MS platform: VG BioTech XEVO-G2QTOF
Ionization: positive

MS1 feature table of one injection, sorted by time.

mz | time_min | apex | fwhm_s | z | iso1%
258.884 | 14.06 | 1.7e2 | 4 | - | -
136.951 | 14.06 | 3.4e2 | 8 | - | -
235.871 | 14.09 | 2.2e2 | 4 | - | -
182.962 | 14.10 | 2.4e2 | 6 | - | -
158.006 | 14.10 | 1.4e2 | 3 | - | -
161.972 | 14.10 | 1.4e2 | 5 | - | -
156.968 | 14.10 | 1.3e2 | 3 | - | -
146.940 | 14.10 | 2.4e2 | 3 | - | -
145.935 | 14.11 | 1.4e2 | 4 | - | -
223.060 | 14.11 | 1.3e2 | 2 | - | -
145.953 | 14.12 | 1.8e2 | 6 | - | -
258.891 | 14.13 | 1.9e2 | 3 | - | -
142.968 | 14.13 | 1.5e2 | 2 | - | -
139.957 | 14.14 | 1.7e2 | 3 | - | -
164.950 | 14.15 | 2.2e2 | 8 | - | -
156.965 | 14.16 | 2.4e2 | 3 | - | -
131.970 | 14.17 | 1.4e2 | 3 | - | -
187.957 | 14.18 | 2.0e2 | 4 | - | -
184.962 | 14.19 | 1.2e2 | 2 | - | -
182.959 | 14.20 | 1.9e2 | 3 | - | -
186.980 | 14.20 | 1.7e2 | 2 | - | -
114.966 | 14.20 | 1.4e2 | 5 | - | -
184.985 | 14.21 | 4.3e2 | 7 | - | -
171.995 | 14.21 | 1.2e2 | 5 | - | -
159.961 | 14.24 | 1.7e2 | 4 | - | -
241.887 | 14.25 | 1.4e2 | 3 | - | -
156.964 | 14.25 | 2.2e2 | 2 | - | -
136.953 | 14.27 | 2.6e2 | 4 | - | -
145.952 | 14.27 | 1.4e2 | 5 | - | -
128.969 | 14.28 | 1.3e2 | 2 | - | -
145.922 | 14.29 | 1.2e2 | 2 | - | -
142.952 | 14.29 | 1.4e2 | 2 | - | -
128.957 | 14.30 | 2.6e2 | 3 | - | -
89.936 | 14.30 | 1.2e2 | 2 | - | -
97.968 | 14.31 | 2.4e2 | 3 | - | -
96.962 | 14.32 | 2.9e2 | 3 | - | -
133.952 | 14.32 | 1.6e2 | 2 | - | -
158.002 | 14.32 | 1.8e2 | 3 | - | -
153.128 | 14.33 | 1.3e2 | 3 | - | -
156.965 | 14.34 | 2.8e2 | 7 | - | -
161.968 | 14.34 | 1.4e2 | 4 | - | -
158.005 | 14.36 | 3.0e2 | 9 | - | -
130.008 | 14.36 | 2.3e2 | 4 | - | -
154.969 | 14.36 | 1.4e2 | 4 | - | -
106.992 | 14.36 | 1.2e2 | 5 | - | -
171.992 | 14.39 | 1.6e2 | 6 | - | -
182.982 | 14.39 | 4.1e2 | 8 | - | -
145.955 | 14.39 | 1.6e2 | 5 | - | -
89.939 | 14.39 | 1.6e2 | 4 | - | -
97.968 | 14.40 | 2.4e2 | 7 | - | -
163.946 | 14.41 | 2.2e2 | 4 | - | -
275.891 | 14.41 | 1.2e2 | 3 | - | -
186.981 | 14.41 | 1.4e2 | 10 | - | -
143.950 | 14.42 | 1.4e2 | 3 | - | -
126.953 | 14.42 | 1.2e2 | 2 | - | -
128.971 | 14.43 | 1.2e2 | 8 | - | -
169.979 | 14.43 | 1.2e2 | 10 | - | -
145.951 | 14.43 | 2.2e2 | 1 | - | -
140.995 | 14.44 | 1.3e2 | 8 | - | -
161.966 | 14.45 | 1.6e2 | 3 | - | -
131.966 | 14.45 | 1.4e2 | 3 | - | -
172.983 | 14.45 | 1.2e2 | 2 | - | -
136.951 | 14.46 | 2.2e2 | 3 | - | -
106.989 | 14.46 | 1.2e2 | 1 | - | -
130.008 | 14.49 | 2.5e2 | 7 | - | -
145.955 | 14.50 | 1.6e2 | 6 | - | -
89.940 | 14.51 | 1.3e2 | 9 | - | -
139.966 | 14.53 | 2.6e2 | 5 | - | -
258.888 | 14.53 | 1.4e2 | 4 | - | -
131.928 | 14.54 | 1.5e2 | 4 | - | -
236.942 | 14.54 | 1.2e2 | 3 | - | -
161.970 | 14.55 | 1.6e2 | 7 | - | -
117.937 | 14.55 | 2.4e2 | 4 | - | -
149.930 | 14.55 | 1.6e2 | 4 | - | -
156.969 | 14.56 | 1.8e2 | 15 | - | -
140.999 | 14.56 | 1.5e2 | 5 | - | -
147.929 | 14.56 | 1.4e2 | 2 | - | -
146.939 | 14.57 | 2.6e2 | 3 | - | -
184.987 | 14.58 | 3.0e2 | 3 | - | -
133.952 | 14.58 | 1.5e2 | 1 | - | -
131.968 | 14.58 | 1.3e2 | 1 | - | -
159.964 | 14.58 | 4.2e2 | 3 | - | -
100.930 | 14.58 | 1.5e2 | 3 | - | -
148.976 | 14.59 | 1.5e2 | 2 | - | -
145.931 | 14.60 | 4.0e2 | 3 | - | -
139.962 | 14.60 | 3.7e2 | 12 | - | -
158.001 | 14.60 | 3.2e2 | 3 | - | -
142.960 | 14.61 | 3.4e2 | 10 | - | -
106.992 | 14.61 | 1.2e2 | 2 | - | -
153.127 | 14.61 | 1.2e2 | 2 | - | -
164.947 | 14.63 | 2.0e2 | 2 | - | -
161.966 | 14.64 | 1.2e2 | 8 | - | -
182.989 | 14.64 | 2.9e2 | 5 | - | -
146.935 | 14.64 | 2.1e2 | 8 | - | -
126.954 | 14.64 | 1.2e2 | 2 | - | -
153.123 | 14.65 | 1.6e2 | 3 | - | -
136.954 | 14.65 | 1.9e2 | 3 | - | -
145.952 | 14.65 | 1.7e2 | 6 | - | -
128.971 | 14.65 | 1.4e2 | 7 | - | -
145.957 | 14.66 | 1.5e2 | 5 | - | -
156.973 | 14.66 | 1.2e2 | 6 | - | -
107.950 | 14.69 | 3.7e2 | 8 | - | -
142.957 | 14.70 | 1.9e2 | 2 | - | -
130.007 | 14.70 | 1.8e2 | 10 | - | -
131.970 | 14.70 | 1.4e2 | 3 | - | -
184.982 | 14.70 | 1.8e2 | 7 | - | -
96.961 | 14.71 | 3.6e2 | 2 | - | -
114.971 | 14.71 | 1.6e2 | 2 | - | -
258.883 | 14.71 | 1.5e2 | 3 | - | -
182.959 | 14.72 | 1.8e2 | 2 | - | -
171.992 | 14.72 | 1.3e2 | 1 | - | -
146.940 | 14.72 | 2.1e2 | 3 | - | -
148.976 | 14.72 | 1.3e2 | 3 | - | -
161.970 | 14.74 | 1.9e2 | 3 | - | -
184.982 | 14.74 | 2.5e2 | 2 | - | -
113.956 | 14.75 | 1.6e2 | 4 | - | -
159.969 | 14.76 | 4.0e2 | 2 | - | -
156.970 | 14.76 | 2.1e2 | 2 | - | -
182.963 | 14.76 | 1.5e2 | 3 | - | -
186.975 | 14.76 | 1.5e2 | 3 | - | -
258.889 | 14.77 | 1.3e2 | 3 | - | -
171.993 | 14.79 | 1.5e2 | 3 | - | -
161.967 | 14.80 | 2.1e2 | 3 | - | -
96.958 | 14.80 | 1.5e2 | 7 | - | -
159.968 | 14.85 | 3.6e2 | 4 | - | -
145.933 | 14.85 | 2.8e2 | 7 | - | -
185.925 | 14.85 | 1.3e2 | 3 | - | -
117.931 | 14.86 | 3.8e2 | 5 | - | -
184.991 | 14.86 | 1.2e2 | 3 | - | -
106.994 | 14.86 | 1.5e2 | 3 | - | -
187.958 | 14.87 | 1.3e2 | 6 | - | -
136.952 | 14.87 | 1.8e2 | 2 | - | -
213.918 | 14.88 | 1.6e2 | 2 | - | -
161.969 | 14.89 | 1.7e2 | 7 | - | -
153.127 | 14.91 | 1.8e2 | 2 | - | -
154.967 | 14.91 | 1.2e2 | 4 | - | -
171.991 | 14.91 | 1.2e2 | 3 | - | -
182.961 | 14.92 | 1.7e2 | 4 | - | -
129.952 | 14.92 | 1.2e2 | 3 | - | -
